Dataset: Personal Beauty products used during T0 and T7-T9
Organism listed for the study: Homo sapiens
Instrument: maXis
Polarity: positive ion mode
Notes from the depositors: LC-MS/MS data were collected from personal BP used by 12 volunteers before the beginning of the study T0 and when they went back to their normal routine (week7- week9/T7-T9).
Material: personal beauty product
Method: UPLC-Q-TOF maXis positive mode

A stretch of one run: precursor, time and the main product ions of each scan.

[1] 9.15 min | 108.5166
m/z 108.5172 y 100, m/z 99.5159 y 62, m/z 100.5060 y 59

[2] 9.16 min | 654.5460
m/z 654.5533 y 100, m/z 637.5259 y 25, m/z 651.6754 y 23, m/z 199.1229 y 23, m/z 87.0408 y 22, m/z 584.0388 y 22, m/z 317.8845 y 22, m/z 89.0576 y 21,
m/z 486.8884 y 21, m/z 640.5386 y 20, m/z 303.7159 y 20, m/z 383.9539 y 20, m/z 435.8362 y 20, m/z 463.3286 y 19, m/z 652.4865 y 19, m/z 578.6273 y 18,
m/z 133.0838 y 18, m/z 265.2547 y 18

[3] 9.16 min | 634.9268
m/z 634.9285 y 100, m/z 631.9835 y 69, m/z 632.9471 y 56, m/z 631.9459 y 53, m/z 623.4581 y 50, m/z 123.0839 y 36, m/z 226.9580 y 31, m/z 623.4223 y 31,
m/z 177.1108 y 31, m/z 289.1633 y 31, m/z 298.1807 y 29, m/z 254.1419 y 28, m/z 133.0864 y 27, m/z 205.8982 y 27, m/z 371.2373 y 27, m/z 633.4260 y 27,
m/z 598.4483 y 26, m/z 305.1554 y 25

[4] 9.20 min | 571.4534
m/z 571.4532 y 100, m/z 568.8896 y 31, m/z 568.3817 y 11, m/z 569.3934 y 9, m/z 184.8868 y 8, m/z 569.6017 y 6, m/z 134.9979 y 6, m/z 444.9691 y 6,
m/z 537.8507 y 6, m/z 539.4974 y 5, m/z 352.7997 y 5, m/z 564.4182 y 5, m/z 342.7678 y 4, m/z 569.9101 y 4, m/z 153.0986 y 4, m/z 332.8117 y 4,
m/z 551.5002 y 4, m/z 133.0623 y 4

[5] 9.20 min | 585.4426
m/z 133.0844 y 100, m/z 579.4135 y 70, m/z 439.2538 y 67, m/z 585.4388 y 61, m/z 177.1139 y 60, m/z 377.2079 y 57, m/z 576.9306 y 52, m/z 577.4321 y 45,
m/z 221.1420 y 45, m/z 583.4653 y 44, m/z 318.2076 y 42, m/z 188.1093 y 36, m/z 436.7753 y 36, m/z 263.1580 y 33, m/z 400.6526 y 33, m/z 124.0808 y 32,
m/z 155.1025 y 32, m/z 139.1500 y 32

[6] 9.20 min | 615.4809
m/z 615.4811 y 100, m/z 613.4155 y 77, m/z 244.9070 y 53, m/z 612.4145 y 50, m/z 267.9037 y 49, m/z 362.1927 y 43, m/z 173.1503 y 40, m/z 395.0062 y 39,
m/z 356.7952 y 37, m/z 612.9194 y 37, m/z 480.8568 y 36, m/z 284.8159 y 35, m/z 371.7552 y 35, m/z 352.7950 y 34, m/z 351.2556 y 32, m/z 439.2675 y 32,
m/z 514.3870 y 32, m/z 612.4880 y 32

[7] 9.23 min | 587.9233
m/z 133.0898 y 100, m/z 372.2957 y 88, m/z 258.8990 y 87, m/z 285.8116 y 80, m/z 236.9308 y 78, m/z 346.8010 y 74, m/z 579.9103 y 73, m/z 464.7124 y 72,
m/z 585.4672 y 71, m/z 352.8071 y 70, m/z 585.2845 y 70, m/z 265.0026 y 68, m/z 576.8552 y 65, m/z 177.1096 y 63, m/z 327.1960 y 62, m/z 420.8036 y 62,
m/z 284.8259 y 60, m/z 446.7194 y 60

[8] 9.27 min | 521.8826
m/z 373.2113 y 100, m/z 513.8776 y 85, m/z 89.0574 y 84, m/z 513.3679 y 82, m/z 521.8848 y 76, m/z 166.0859 y 55, m/z 511.3953 y 53, m/z 144.0788 y 52,
m/z 254.1464 y 52, m/z 512.3849 y 52, m/z 221.1402 y 44, m/z 437.2292 y 43, m/z 514.3851 y 42, m/z 373.7124 y 41, m/z 489.3734 y 41, m/z 133.0879 y 37,
m/z 232.1280 y 36, m/z 111.0764 y 34

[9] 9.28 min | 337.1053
m/z 337.1062 y 100, m/z 89.0575 y 49, m/z 295.9235 y 46, m/z 111.1183 y 44, m/z 162.9082 y 40, m/z 304.3058 y 39, m/z 163.1722 y 38, m/z 221.1205 y 37,
m/z 184.9031 y 36, m/z 335.2354 y 34, m/z 297.1867 y 29, m/z 319.1803 y 28, m/z 256.2512 y 11, m/z 324.6947 y 5

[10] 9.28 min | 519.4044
m/z 373.2172 y 100, m/z 513.3754 y 95, m/z 511.9026 y 69, m/z 208.9122 y 51, m/z 113.1286 y 48, m/z 510.8893 y 47, m/z 490.7377 y 46, m/z 513.0087 y 39,
m/z 513.8677 y 39, m/z 199.1290 y 37, m/z 416.3058 y 37, m/z 85.1044 y 36, m/z 210.1134 y 36, m/z 254.1361 y 35, m/z 230.1503 y 34, m/z 514.2927 y 34,
m/z 393.7432 y 32, m/z 511.4879 y 32

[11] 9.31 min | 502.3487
m/z 491.3499 y 100, m/z 500.3579 y 59, m/z 351.2021 y 41, m/z 279.8224 y 32, m/z 303.8343 y 32, m/z 182.8920 y 31, m/z 294.2194 y 31, m/z 284.8123 y 31,
m/z 487.8090 y 27, m/z 89.0594 y 26, m/z 172.9882 y 26, m/z 242.8396 y 26, m/z 344.7658 y 26, m/z 351.7030 y 26, m/z 424.8100 y 26, m/z 192.9029 y 25,
m/z 151.0077 y 24, m/z 300.8615 y 24

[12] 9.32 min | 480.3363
m/z 480.3351 y 100, m/z 211.1173 y 23, m/z 216.9193 y 17, m/z 188.1040 y 16, m/z 372.2500 y 16, m/z 478.3276 y 16, m/z 133.0761 y 16, m/z 195.0681 y 16,
m/z 311.9338 y 15, m/z 372.7833 y 14, m/z 469.8481 y 14, m/z 162.9107 y 14, m/z 329.1807 y 14, m/z 377.2121 y 13, m/z 209.2238 y 12, m/z 304.7984 y 12,
m/z 391.3366 y 12, m/z 190.9008 y 12

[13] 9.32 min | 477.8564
m/z 329.1868 y 100, m/z 469.3387 y 84, m/z 435.3517 y 71, m/z 470.3503 y 53, m/z 133.0815 y 51, m/z 242.9759 y 51, m/z 318.2007 y 50, m/z 307.1143 y 50,
m/z 83.0928 y 49, m/z 181.9549 y 49, m/z 466.8838 y 49, m/z 99.1160 y 46, m/z 329.6894 y 46, m/z 98.9834 y 45, m/z 467.8636 y 45, m/z 418.2265 y 42,
m/z 170.9548 y 41, m/z 210.1162 y 41

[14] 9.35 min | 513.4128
m/z 511.3959 y 100, m/z 513.4103 y 84, m/z 371.0926 y 22, m/z 353.3977 y 18, m/z 166.9291 y 17, m/z 330.8130 y 17, m/z 308.8901 y 17, m/z 442.8834 y 17,
m/z 447.7918 y 16, m/z 510.5396 y 16, m/z 383.9586 y 15, m/z 489.7942 y 15, m/z 511.5552 y 15, m/z 300.8477 y 15, m/z 205.1206 y 15, m/z 298.9233 y 15,
m/z 307.8952 y 14, m/z 181.9532 y 14

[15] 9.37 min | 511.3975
m/z 511.3997 y 100, m/z 216.9210 y 27, m/z 109.0990 y 24, m/z 174.0147 y 24, m/z 181.9539 y 24, m/z 306.8943 y 23, m/z 239.1485 y 22, m/z 177.1123 y 22,
m/z 296.8714 y 19, m/z 509.4574 y 19, m/z 381.7918 y 18, m/z 470.3695 y 18, m/z 284.8059 y 17, m/z 302.8232 y 17, m/z 200.8635 y 17, m/z 254.2849 y 17,
m/z 487.8044 y 17, m/z 508.5425 y 17

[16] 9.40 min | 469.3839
m/z 467.3722 y 100, m/z 469.3824 y 74, m/z 284.8217 y 27, m/z 440.8317 y 27, m/z 266.2600 y 25, m/z 127.0189 y 22, m/z 404.1902 y 22, m/z 353.8202 y 21,
m/z 200.9454 y 21, m/z 252.8669 y 18, m/z 184.8910 y 17, m/z 242.8489 y 15, m/z 283.8440 y 15, m/z 466.3514 y 15, m/z 169.9607 y 15, m/z 80.9457 y 14,
m/z 424.7281 y 13, m/z 295.8859 y 13

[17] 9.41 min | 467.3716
m/z 467.3676 y 100, m/z 283.8408 y 12, m/z 232.1968 y 11, m/z 217.9043 y 10, m/z 347.2770 y 10, m/z 352.8061 y 10, m/z 284.8147 y 10, m/z 297.0909 y 9,
m/z 333.8902 y 9, m/z 252.9176 y 9, m/z 299.9211 y 8, m/z 448.4156 y 8, m/z 216.9253 y 8, m/z 252.8891 y 8, m/z 343.1844 y 7, m/z 250.8321 y 7,
m/z 312.8055 y 7, m/z 427.3463 y 7

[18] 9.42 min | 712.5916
m/z 712.5921 y 100, m/z 89.0580 y 14, m/z 133.0859 y 13, m/z 709.9692 y 12, m/z 696.5807 y 11, m/z 177.1118 y 11, m/z 695.5688 y 10, m/z 221.1414 y 9,
m/z 169.1984 y 8, m/z 369.3716 y 7, m/z 81.0334 y 7, m/z 90.9720 y 7, m/z 134.0918 y 7, m/z 270.2259 y 7, m/z 365.8725 y 6, m/z 598.6835 y 6,
m/z 111.1121 y 6, m/z 173.1576 y 6

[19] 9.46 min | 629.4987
m/z 629.4957 y 100, m/z 282.8241 y 9, m/z 626.5354 y 7, m/z 233.1790 y 6, m/z 608.5093 y 6, m/z 233.0211 y 6, m/z 237.7915 y 5, m/z 336.1384 y 5,
m/z 346.7728 y 5, m/z 292.0612 y 5, m/z 326.8797 y 5, m/z 99.1159 y 5, m/z 161.0812 y 5, m/z 450.1589 y 5, m/z 567.8759 y 5, m/z 623.5434 y 4,
m/z 609.4611 y 4, m/z 226.9509 y 4

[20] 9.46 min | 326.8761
m/z 279.9052 y 100, m/z 245.8795 y 77, m/z 158.9618 y 76, m/z 261.8926 y 55, m/z 264.8894 y 44, m/z 264.8344 y 43, m/z 90.9730 y 41, m/z 268.1641 y 41,
m/z 282.8176 y 40, m/z 202.8745 y 39, m/z 152.9535 y 37, m/z 190.9007 y 37, m/z 287.9109 y 37, m/z 281.9037 y 34, m/z 197.1979 y 31, m/z 282.8967 y 30,
m/z 98.9181 y 28, m/z 263.8873 y 25

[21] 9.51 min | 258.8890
m/z 90.9768 y 100, m/z 257.3054 y 57, m/z 243.9032 y 45, m/z 251.9097 y 38, m/z 204.0940 y 36, m/z 257.1460 y 33, m/z 212.8800 y 30, m/z 81.0673 y 29,
m/z 190.9007 y 29

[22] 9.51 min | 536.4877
m/z 519.4612 y 100, m/z 133.0860 y 45, m/z 536.4910 y 33, m/z 520.4628 y 29, m/z 446.7069 y 27, m/z 521.4658 y 20, m/z 229.9301 y 18, m/z 263.8260 y 17,
m/z 274.1877 y 17, m/z 518.7971 y 17, m/z 300.7821 y 17, m/z 388.0909 y 17, m/z 221.1381 y 16, m/z 190.0170 y 15, m/z 113.1370 y 15, m/z 97.0643 y 14,
m/z 151.0882 y 14, m/z 168.0353 y 14

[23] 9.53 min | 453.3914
m/z 453.3904 y 100, m/z 284.8129 y 8, m/z 267.0002 y 8, m/z 196.8298 y 7, m/z 104.0061 y 6, m/z 218.9267 y 6, m/z 184.8870 y 5, m/z 186.8764 y 5,
m/z 226.9527 y 5, m/z 285.8136 y 5, m/z 414.2845 y 5, m/z 318.8644 y 5, m/z 408.8479 y 4, m/z 309.8309 y 3, m/z 450.6615 y 3, m/z 450.8304 y 3,
m/z 282.8402 y 3, m/z 451.2399 y 3

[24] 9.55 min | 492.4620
m/z 475.4364 y 100, m/z 195.1237 y 28, m/z 476.4409 y 27, m/z 133.0849 y 23, m/z 158.9655 y 11, m/z 489.8178 y 8, m/z 99.1199 y 8, m/z 177.1257 y 8,
m/z 477.4434 y 7, m/z 475.5203 y 7, m/z 87.9820 y 6, m/z 113.1371 y 6, m/z 184.8872 y 6, m/z 185.8993 y 6, m/z 282.3355 y 6, m/z 387.3983 y 6,
m/z 325.3794 y 5, m/z 89.0615 y 5

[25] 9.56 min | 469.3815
m/z 469.3850 y 100, m/z 177.1151 y 19, m/z 184.8924 y 16, m/z 188.0386 y 14, m/z 284.8207 y 14, m/z 467.3767 y 13, m/z 167.0807 y 13, m/z 304.9374 y 13,
m/z 446.3250 y 12, m/z 352.8076 y 12, m/z 467.3275 y 12, m/z 421.3630 y 12, m/z 233.9174 y 11, m/z 285.8236 y 11, m/z 467.4211 y 11, m/z 385.0502 y 11,
m/z 190.8954 y 11, m/z 181.9389 y 10

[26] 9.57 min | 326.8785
m/z 158.9628 y 100, m/z 96.0875 y 40, m/z 144.1088 y 40, m/z 263.8880 y 34, m/z 215.8928 y 31, m/z 238.8812 y 30, m/z 251.9043 y 30, m/z 281.9053 y 30,
m/z 174.8602 y 29, m/z 90.9763 y 29, m/z 233.9014 y 28, m/z 325.3184 y 28, m/z 178.9320 y 25, m/z 325.2610 y 25, m/z 235.8887 y 24, m/z 190.9032 y 24,
m/z 212.8830 y 23, m/z 261.9020 y 23

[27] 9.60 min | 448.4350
m/z 431.4107 y 100, m/z 151.0918 y 61, m/z 302.8197 y 36, m/z 158.9663 y 32, m/z 133.0873 y 31, m/z 89.0564 y 30, m/z 149.0401 y 30, m/z 184.8841 y 29,
m/z 107.0694 y 29, m/z 127.1578 y 27, m/z 327.8761 y 26, m/z 280.8508 y 25, m/z 108.9101 y 25, m/z 242.8402 y 24, m/z 405.7822 y 24, m/z 432.4093 y 24,
m/z 191.8908 y 23, m/z 198.9550 y 23

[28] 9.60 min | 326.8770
m/z 243.8885 y 100, m/z 90.9760 y 56, m/z 261.8915 y 50, m/z 232.8816 y 42, m/z 271.1479 y 39, m/z 235.9038 y 37, m/z 279.9054 y 36, m/z 242.8549 y 35,
m/z 270.9220 y 34, m/z 215.8897 y 33, m/z 325.2321 y 33, m/z 158.9636 y 31, m/z 262.8872 y 31, m/z 233.9036 y 31, m/z 236.1390 y 31, m/z 217.8804 y 29,
m/z 147.1290 y 29, m/z 162.9132 y 27

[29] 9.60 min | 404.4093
m/z 107.0715 y 100, m/z 387.3847 y 72, m/z 388.3870 y 49, m/z 168.0365 y 34, m/z 388.4434 y 29, m/z 238.9241 y 28, m/z 89.0591 y 25, m/z 97.0976 y 24,
m/z 291.9458 y 24, m/z 281.3275 y 22, m/z 155.1743 y 20, m/z 380.0225 y 20, m/z 216.9191 y 18, m/z 197.2202 y 15, m/z 379.8287 y 15, m/z 298.8682 y 14,
m/z 192.9056 y 13, m/z 234.8729 y 13

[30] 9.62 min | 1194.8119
m/z 1194.8241 y 100, m/z 731.4191 y 80, m/z 785.3434 y 77, m/z 563.2253 y 58, m/z 844.4099 y 45, m/z 675.3580 y 43, m/z 564.2167 y 42, m/z 841.4123 y 40,
m/z 900.5956 y 39, m/z 219.1744 y 38, m/z 619.2887 y 36, m/z 676.3549 y 34, m/z 843.5518 y 34, m/z 226.9475 y 33, m/z 620.2963 y 32, m/z 732.4459 y 30,
m/z 1159.4337 y 30, m/z 688.4058 y 28

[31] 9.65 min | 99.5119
m/z 99.1001 y 100, m/z 99.0657 y 88

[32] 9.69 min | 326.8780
m/z 158.9626 y 100, m/z 90.9756 y 57, m/z 261.8892 y 33, m/z 222.8711 y 28, m/z 147.0158 y 26, m/z 285.9244 y 23, m/z 282.2921 y 22, m/z 148.8268 y 22,
m/z 213.1413 y 21, m/z 215.8870 y 21, m/z 282.8167 y 21, m/z 249.9009 y 20, m/z 230.8778 y 19, m/z 225.1592 y 18, m/z 279.9023 y 18, m/z 162.9108 y 18,
m/z 190.8981 y 17, m/z 325.2375 y 17

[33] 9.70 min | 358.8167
m/z 190.9031 y 100, m/z 191.8993 y 78, m/z 178.0874 y 50, m/z 132.9913 y 49, m/z 339.2293 y 45, m/z 184.8870 y 41, m/z 297.0703 y 41, m/z 315.1372 y 36,
m/z 152.0776 y 35, m/z 210.8893 y 35, m/z 357.2162 y 34, m/z 151.0566 y 32, m/z 268.9202 y 31, m/z 341.2314 y 30, m/z 85.9686 y 30, m/z 190.8679 y 28,
m/z 254.0157 y 17, m/z 340.2076 y 13

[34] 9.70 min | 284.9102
m/z 261.8976 y 100, m/z 279.9056 y 66, m/z 263.9070 y 57, m/z 248.7990 y 53, m/z 85.1008 y 48, m/z 233.9023 y 45, m/z 163.0961 y 42, m/z 158.9617 y 41,
m/z 280.9043 y 39, m/z 192.8769 y 38, m/z 252.9080 y 38, m/z 147.0375 y 36, m/z 216.9691 y 34, m/z 166.9394 y 33, m/z 230.8627 y 32, m/z 228.8944 y 31,
m/z 216.9233 y 30, m/z 217.9130 y 17

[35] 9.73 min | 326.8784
m/z 158.9653 y 100, m/z 90.9762 y 85, m/z 217.8808 y 42, m/z 279.9054 y 38, m/z 263.8830 y 29, m/z 261.9003 y 28, m/z 259.0914 y 28, m/z 157.0772 y 27,
m/z 95.0110 y 25, m/z 223.8755 y 23, m/z 325.2746 y 22, m/z 314.1958 y 22, m/z 176.9697 y 21, m/z 191.9158 y 20, m/z 82.9469 y 19, m/z 215.8900 y 19,
m/z 233.8902 y 19, m/z 188.9120 y 19

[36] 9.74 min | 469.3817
m/z 469.3868 y 100, m/z 184.8890 y 42, m/z 326.2155 y 26, m/z 352.8087 y 20, m/z 90.9799 y 19, m/z 287.1797 y 19, m/z 452.2498 y 19, m/z 188.9885 y 18,
m/z 111.1121 y 16, m/z 196.8717 y 16, m/z 140.0663 y 15, m/z 467.4055 y 15, m/z 252.8352 y 15, m/z 339.8705 y 15, m/z 243.2085 y 14, m/z 467.3181 y 14,
m/z 262.8617 y 14, m/z 330.0868 y 13

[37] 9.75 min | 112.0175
m/z 106.0148 y 100, m/z 110.0109 y 100, m/z 107.0119 y 95, m/z 101.0072 y 91, m/z 108.0137 y 82, m/z 89.0013 y 79, m/z 100.0086 y 30

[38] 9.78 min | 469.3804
m/z 469.3824 y 100, m/z 288.8190 y 35, m/z 174.9390 y 33, m/z 352.8041 y 32, m/z 216.9221 y 31, m/z 186.8898 y 30, m/z 466.5401 y 30, m/z 467.5410 y 29,
m/z 148.0129 y 27, m/z 451.3830 y 27, m/z 402.7484 y 25, m/z 233.0212 y 24, m/z 181.9441 y 23, m/z 199.0728 y 23, m/z 82.9468 y 23, m/z 320.8658 y 22,
m/z 206.8724 y 21, m/z 287.1861 y 21

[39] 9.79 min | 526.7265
m/z 190.9005 y 100, m/z 242.8952 y 47, m/z 191.9019 y 46, m/z 224.8638 y 45, m/z 210.9064 y 44, m/z 329.2346 y 43, m/z 184.8868 y 42, m/z 384.2390 y 41,
m/z 446.7238 y 38, m/z 410.7550 y 36, m/z 226.9554 y 35, m/z 252.8825 y 35, m/z 521.3903 y 35, m/z 342.7752 y 34, m/z 460.7526 y 34, m/z 511.3796 y 34,
m/z 359.8584 y 32, m/z 424.7196 y 30

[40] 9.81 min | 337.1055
m/z 337.1044 y 100, m/z 168.0435 y 39, m/z 170.9937 y 28, m/z 309.9635 y 28, m/z 120.9889 y 27, m/z 222.8679 y 26, m/z 146.9385 y 24, m/z 135.0025 y 23,
m/z 190.9007 y 22, m/z 218.8676 y 22, m/z 185.8829 y 21, m/z 237.0166 y 21, m/z 292.2617 y 21, m/z 291.0294 y 21, m/z 291.2193 y 20, m/z 311.1336 y 20,
m/z 301.8104 y 13

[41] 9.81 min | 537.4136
m/z 537.4103 y 100, m/z 426.7541 y 32, m/z 282.2799 y 31, m/z 90.9756 y 31, m/z 216.9191 y 30, m/z 252.8635 y 27, m/z 207.0926 y 27, m/z 175.9554 y 25,
m/z 175.0099 y 24, m/z 420.0985 y 22, m/z 168.0381 y 21, m/z 476.6505 y 21, m/z 233.0211 y 20, m/z 292.0205 y 20, m/z 140.0685 y 19, m/z 284.8193 y 19,
m/z 184.8885 y 19, m/z 301.7965 y 19

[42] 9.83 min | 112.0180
m/z 79.0148 y 100, m/z 107.0138 y 96, m/z 97.0075 y 89, m/z 106.0146 y 74, m/z 99.0071 y 71, m/z 109.0177 y 47

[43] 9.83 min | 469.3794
m/z 469.3854 y 100, m/z 182.0111 y 38, m/z 352.8745 y 35, m/z 184.8907 y 27, m/z 97.1074 y 27, m/z 252.8698 y 27, m/z 218.9206 y 26, m/z 164.9290 y 26,
m/z 133.0164 y 24, m/z 303.8307 y 23, m/z 216.9233 y 22, m/z 284.8159 y 22, m/z 295.0962 y 22, m/z 467.4084 y 22, m/z 104.9692 y 21, m/z 286.9167 y 19,
m/z 466.5334 y 19, m/z 424.7483 y 18

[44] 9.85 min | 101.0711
m/z 101.0726 y 100, m/z 98.0088 y 87, m/z 92.2182 y 49

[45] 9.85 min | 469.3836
m/z 469.3847 y 100, m/z 467.4016 y 82, m/z 353.7914 y 43, m/z 129.9869 y 43, m/z 287.8066 y 40, m/z 295.8928 y 40, m/z 298.8616 y 37, m/z 241.1543 y 33,
m/z 184.8870 y 27, m/z 300.9755 y 26, m/z 90.9738 y 25, m/z 352.8080 y 25, m/z 324.8525 y 24, m/z 80.9475 y 24, m/z 467.5318 y 24, m/z 162.9057 y 23,
m/z 159.8299 y 21, m/z 467.2793 y 21

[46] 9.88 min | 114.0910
m/z 114.0913 y 100, m/z 106.6297 y 67

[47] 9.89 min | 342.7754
m/z 341.2656 y 100, m/z 301.2066 y 20, m/z 283.0910 y 15

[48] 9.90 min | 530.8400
m/z 226.9534 y 100, m/z 90.9760 y 54, m/z 158.9613 y 49, m/z 348.7788 y 45, m/z 320.1364 y 43, m/z 403.3234 y 39, m/z 227.9516 y 38, m/z 298.1745 y 38,
m/z 346.8768 y 37, m/z 351.8000 y 36, m/z 294.1035 y 35, m/z 299.8658 y 35, m/z 363.9203 y 35, m/z 427.3008 y 35, m/z 190.8981 y 34, m/z 265.2521 y 34,
m/z 432.7921 y 34, m/z 385.9088 y 34

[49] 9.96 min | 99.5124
m/z 97.0089 y 100, m/z 88.0035 y 36, m/z 88.0232 y 34, m/z 98.0071 y 26, m/z 89.0016 y 21, m/z 97.0279 y 18, m/z 87.0029 y 16, m/z 79.0167 y 15,
m/z 74.9375 y 7, m/z 97.9528 y 5, m/z 91.0294 y 5, m/z 78.9977 y 4, m/z 96.0072 y 4

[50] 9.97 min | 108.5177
m/z 98.0130 y 100, m/z 87.0039 y 38, m/z 90.9460 y 20, m/z 89.0065 y 13, m/z 96.0106 y 12, m/z 86.0071 y 9, m/z 97.0074 y 9, m/z 100.0124 y 9,
m/z 89.9488 y 9, m/z 105.0262 y 8, m/z 99.0109 y 8, m/z 100.0860 y 4, m/z 99.1198 y 4, m/z 90.0752 y 4

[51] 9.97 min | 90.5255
m/z 88.0248 y 100, m/z 79.0178 y 43, m/z 88.0061 y 27, m/z 87.0019 y 23, m/z 88.0901 y 6

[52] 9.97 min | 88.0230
m/z 88.0240 y 100, m/z 74.9367 y 58, m/z 78.9989 y 41, m/z 79.9986 y 26, m/z 86.0071 y 26, m/z 76.9398 y 25, m/z 81.9359 y 19

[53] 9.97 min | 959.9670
m/z 959.9643 y 100, m/z 626.6295 y 25, m/z 923.8648 y 22, m/z 842.5965 y 20, m/z 436.0813 y 18, m/z 156.0446 y 17, m/z 232.9390 y 16, m/z 415.1904 y 16,
m/z 423.7651 y 15, m/z 958.0089 y 15, m/z 502.8064 y 15, m/z 453.7678 y 14, m/z 347.8692 y 14, m/z 740.0813 y 14, m/z 728.6603 y 13, m/z 898.0588 y 13,
m/z 932.6655 y 13, m/z 80.9491 y 13

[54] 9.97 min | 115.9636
m/z 115.9620 y 100, m/z 96.9702 y 30, m/z 97.9515 y 27, m/z 96.9409 y 26, m/z 98.8705 y 16

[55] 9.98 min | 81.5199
m/z 79.0167 y 100, m/z 78.9388 y 28, m/z 79.5228 y 28

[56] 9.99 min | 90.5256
m/z 88.0228 y 100, m/z 79.0179 y 51, m/z 87.0032 y 22, m/z 79.9986 y 12, m/z 78.0001 y 11, m/z 75.0094 y 10, m/z 80.0153 y 10, m/z 89.0029 y 10,
m/z 88.1162 y 5

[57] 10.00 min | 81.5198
m/z 79.0200 y 100, m/z 79.8297 y 40, m/z 79.4217 y 20
